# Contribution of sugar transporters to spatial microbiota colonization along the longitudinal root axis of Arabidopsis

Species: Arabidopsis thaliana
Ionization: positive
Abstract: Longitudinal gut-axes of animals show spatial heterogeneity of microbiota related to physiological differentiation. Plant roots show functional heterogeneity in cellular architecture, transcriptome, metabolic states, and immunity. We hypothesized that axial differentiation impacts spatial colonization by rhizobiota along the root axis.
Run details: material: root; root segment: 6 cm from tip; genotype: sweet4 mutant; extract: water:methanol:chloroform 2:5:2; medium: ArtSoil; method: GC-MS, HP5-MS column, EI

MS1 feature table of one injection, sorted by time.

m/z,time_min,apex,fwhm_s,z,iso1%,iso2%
224.0,10.06,1.9e3,2,1,19,-
181.1,10.06,2.8e3,1,1,19,-
139.0,10.06,2.2e3,2,-,-,-
156.1,10.06,1.9e3,2,-,-,-
102.0,10.06,3.1e3,2,-,-,-
220.1,10.07,1.2e4,1,1,26,11
154.0,10.07,3.6e3,2,-,-,-
275.1,10.07,2.1e3,2,1,30,-
129.1,10.08,7.0e3,2,-,-,-
143.0,10.08,5.1e3,2,-,-,-
141.0,10.08,4.3e3,2,-,-,-
61.0,10.08,2.2e3,2,-,-,-
125.0,10.08,1.9e3,2,-,-,-
104.0,10.08,4.4e3,2,-,-,-
159.1,10.08,3.8e3,2,-,-,-
83.1,10.08,1.9e3,2,-,-,-
217.1,10.09,2.8e3,2,-,-,-
71.1,10.13,4.0e3,4,-,-,-
143.0,10.14,3.1e3,2,-,-,-
97.0,10.14,2.1e3,2,-,-,-
141.1,10.14,2.0e3,2,-,-,-
113.0,10.14,1.8e3,3,-,-,-
85.0,10.15,3.2e3,4,-,-,-
114.0,10.17,4.9e3,2,-,-,-
373.1,10.20,1.2e4,2,1,37,23
129.1,10.21,2.3e3,2,-,-,-
118.0,10.21,2.1e3,2,-,-,-
185.1,10.21,1.9e3,2,-,-,-
130.0,10.22,1.8e4,2,-,-,-
117.0,10.22,1.2e4,2,-,-,-
116.1,10.22,1.1e4,2,-,-,-
245.1,10.22,6.0e3,2,1,23,14
234.0,10.22,3.0e3,2,-,-,-
202.0,10.22,2.6e3,1,1,21,-
100.0,10.22,2.6e3,4,-,-,-
146.1,10.22,2.5e3,2,-,-,-
144.0,10.22,2.1e3,2,-,-,-
159.0,10.22,1.9e3,2,-,-,-
102.0,10.24,5.2e3,2,-,-,-
125.0,10.24,2.8e3,1,-,-,-
218.1,10.25,6.0e3,2,1,21,-
162.0,10.25,2.7e3,3,-,-,-
228.0,10.27,3.3e3,2,1,19,7
189.0,10.28,1.9e3,2,-,-,-
86.0,10.29,2.1e3,2,-,-,-
174.1,10.29,1.1e4,2,-,-,-
248.1,10.29,9.7e3,2,-,-,-
290.1,10.29,3.4e3,2,1,28,20
249.1,10.29,2.9e3,2,-,-,-
175.0,10.29,2.6e3,2,-,-,-
129.1,10.32,2.6e3,2,-,-,-
185.1,10.32,2.6e3,2,-,-,-
257.0,10.32,1.8e3,2,-,-,-
350.1,10.36,1.9e3,1,1,31,-
142.0,10.37,2.0e3,2,-,-,-
129.0,10.39,2.8e3,2,-,-,-
218.1,10.39,1.6e4,2,1,24,11
201.0,10.40,2.6e3,1,1,20,20
257.0,10.44,4.4e3,2,-,-,-
142.1,10.45,3.3e3,2,-,-,-
85.1,10.46,3.8e3,2,-,-,-
243.1,10.46,1.2e4,2,1,22,9
174.1,10.46,3.8e3,2,-,-,-
72.1,10.46,2.0e3,1,-,-,-
156.0,10.49,1.8e3,2,-,-,-
117.0,10.50,6.1e3,3,-,-,-
229.1,10.51,6.9e3,2,1,19,16
129.0,10.51,2.7e3,2,-,-,-
132.0,10.51,2.5e3,2,-,-,-
218.1,10.54,3.0e3,2,-,-,-
142.0,10.54,3.3e3,2,-,-,-
113.1,10.55,2.0e3,4,-,-,-
99.1,10.55,2.0e3,3,-,-,-
71.1,10.56,5.6e3,3,-,-,-
85.1,10.56,4.8e3,3,-,-,-
70.0,10.57,2.8e3,4,-,-,-
224.1,10.58,9.0e3,2,1,18,8
283.2,10.58,5.8e3,2,-,-,-
337.1,10.58,3.2e3,2,1,32,14
352.1,10.58,2.9e3,2,1,25,17
284.1,10.58,2.0e3,1,-,-,-
83.1,10.58,2.0e3,2,-,-,-
82.0,10.58,1.9e3,2,-,-,-
157.1,10.58,5.8e3,2,1,14,-
111.0,10.58,2.3e3,2,-,-,-
129.1,10.58,7.1e3,2,-,-,-
252.0,10.60,3.8e3,1,-,-,-
209.0,10.60,2.4e3,2,1,18,-
128.0,10.60,3.6e3,2,-,-,-
115.0,10.60,2.1e3,5,-,-,-
141.1,10.61,1.9e3,3,-,-,-
243.1,10.61,1.9e3,2,-,-,-
207.0,10.61,3.2e3,3,-,-,-
146.1,10.62,3.8e3,2,-,-,-
187.1,10.62,3.5e3,2,-,-,-
350.1,10.64,5.8e3,2,1,32,19
144.0,10.66,2.2e3,2,-,-,-
142.0,10.66,2.4e3,2,-,-,-
141.0,10.70,2.0e3,2,-,-,-
255.0,10.72,5.5e3,2,1,23,19
128.0,10.77,2.1e3,2,-,-,-
103.0,10.77,9.3e3,2,1,16,21
173.0,10.77,7.4e3,2,1,19,-
172.1,10.77,6.0e3,2,-,-,-
133.0,10.77,5.5e3,3,-,-,-
191.0,10.77,4.7e3,2,-,-,-
89.0,10.77,2.8e3,2,-,-,-
262.1,10.77,2.4e3,2,-,-,-
144.1,10.77,2.0e3,2,-,-,-
155.1,10.78,1.6e4,2,1,17,6
201.0,10.78,2.0e3,2,-,-,-
179.0,10.79,4.6e3,2,1,18,13
253.0,10.79,2.4e3,2,1,20,-
211.0,10.79,5.9e3,1,1,15,11
142.1,10.82,5.4e3,2,-,-,-
206.0,10.82,5.0e3,2,-,-,-
283.1,10.82,3.1e3,2,1,22,-
337.1,10.82,2.4e3,1,1,27,15
100.0,10.83,2.2e3,2,-,-,-
352.1,10.83,2.2e3,1,1,28,-
103.0,10.87,9.2e3,2,1,12,24
144.0,10.87,1.9e3,2,-,-,-
202.0,10.87,1.8e3,2,-,-,-
262.1,10.87,7.7e3,2,1,26,-
173.1,10.87,7.2e3,2,1,18,-
172.0,10.87,4.9e3,2,-,-,-
89.0,10.87,3.0e3,2,-,-,-
288.1,10.87,1.9e3,2,1,29,26
327.0,10.89,1.0e4,2,1,35,27
282.0,10.89,1.0e4,2,-,-,-
283.0,10.89,5.3e3,2,1,19,8
415.0,10.89,9.7e3,2,1,39,29
341.0,10.89,6.9e3,2,1,34,28
503.1,10.89,6.4e3,2,-,-,-
504.1,10.89,3.5e3,2,-,-,-
399.0,10.89,3.5e3,2,-,-,-
505.1,10.89,2.4e3,2,1,44,24
271.1,10.90,7.1e3,1,1,27,12
98.1,10.91,4.1e3,2,-,-,-
200.0,10.91,1.9e3,2,-,-,-
113.0,10.91,2.7e3,3,-,-,-
71.1,10.92,9.1e3,3,-,-,-
85.1,10.92,8.0e3,3,-,-,-
99.0,10.92,4.2e3,3,-,-,-
70.0,10.92,3.4e3,3,-,-,-
115.0,10.92,3.0e3,2,-,-,-
117.0,10.92,1.6e4,2,1,15,16
131.0,10.92,1.5e4,2,-,-,-
72.1,10.92,9.5e3,2,-,-,-
135.0,10.92,4.6e3,2,1,15,-
203.0,10.92,4.2e3,2,-,-,-
129.0,10.92,4.0e3,4,-,-,-
132.0,10.92,2.8e3,3,-,-,-
151.0,10.92,2.3e3,2,-,-,-
263.1,10.93,1.5e4,2,1,27,-
171.0,10.93,1.4e4,2,1,19,19
306.1,10.93,1.1e4,2,-,-,-
221.1,10.93,9.4e3,2,1,27,19
319.1,10.93,8.6e3,2,1,32,17
143.0,10.93,8.3e3,2,1,17,26
305.1,10.93,5.6e3,2,-,-,-
116.1,10.93,3.9e3,2,-,-,-
207.0,10.93,3.5e3,4,-,-,-
204.1,10.93,3.1e3,2,-,-,-
61.0,10.93,2.6e3,2,1,12,-
155.1,10.93,2.2e3,3,-,-,-
163.0,10.93,2.1e3,2,1,21,-
260.0,10.93,2.1e3,2,-,-,-
84.0,10.95,2.6e3,4,-,-,-
243.0,10.97,2.1e3,2,-,-,-
109.1,10.99,1.9e3,2,-,-,-
97.0,11.00,4.3e3,3,-,-,-
123.1,11.00,2.4e3,2,-,-,-
67.0,11.00,2.1e3,4,-,-,-
99.1,11.00,4.0e3,3,-,-,-
174.1,11.02,1.6e4,2,1,20,13
146.0,11.02,3.4e3,3,-,-,-
200.1,11.02,2.1e3,2,-,-,-
86.0,11.02,2.5e3,4,-,-,-
103.0,11.03,8.4e3,2,1,13,-
100.0,11.03,8.1e3,2,-,-,-
101.0,11.03,6.0e3,2,-,-,-
128.0,11.03,5.9e3,2,-,-,-
88.0,11.03,2.7e3,2,-,-,-
191.0,11.03,2.1e3,2,-,-,-
227.1,11.03,2.0e3,3,-,-,-
243.1,11.03,1.1e4,2,1,26,12
115.1,11.03,9.2e3,2,-,-,-
161.1,11.03,7.9e3,2,1,18,-
145.0,11.03,2.0e3,2,-,-,-
111.0,11.03,2.4e3,2,-,-,-
102.0,11.03,2.4e3,3,-,-,-
201.0,11.03,2.3e3,1,-,-,-
221.0,11.06,2.1e3,2,-,-,-
82.1,11.11,2.5e3,2,-,-,-
229.1,11.11,1.3e4,2,1,23,-
109.1,11.11,1.1e4,2,-,-,-
201.1,11.11,6.9e3,2,1,21,-
132.0,11.11,6.9e3,2,-,-,-
173.1,11.11,6.9e3,2,-,-,-
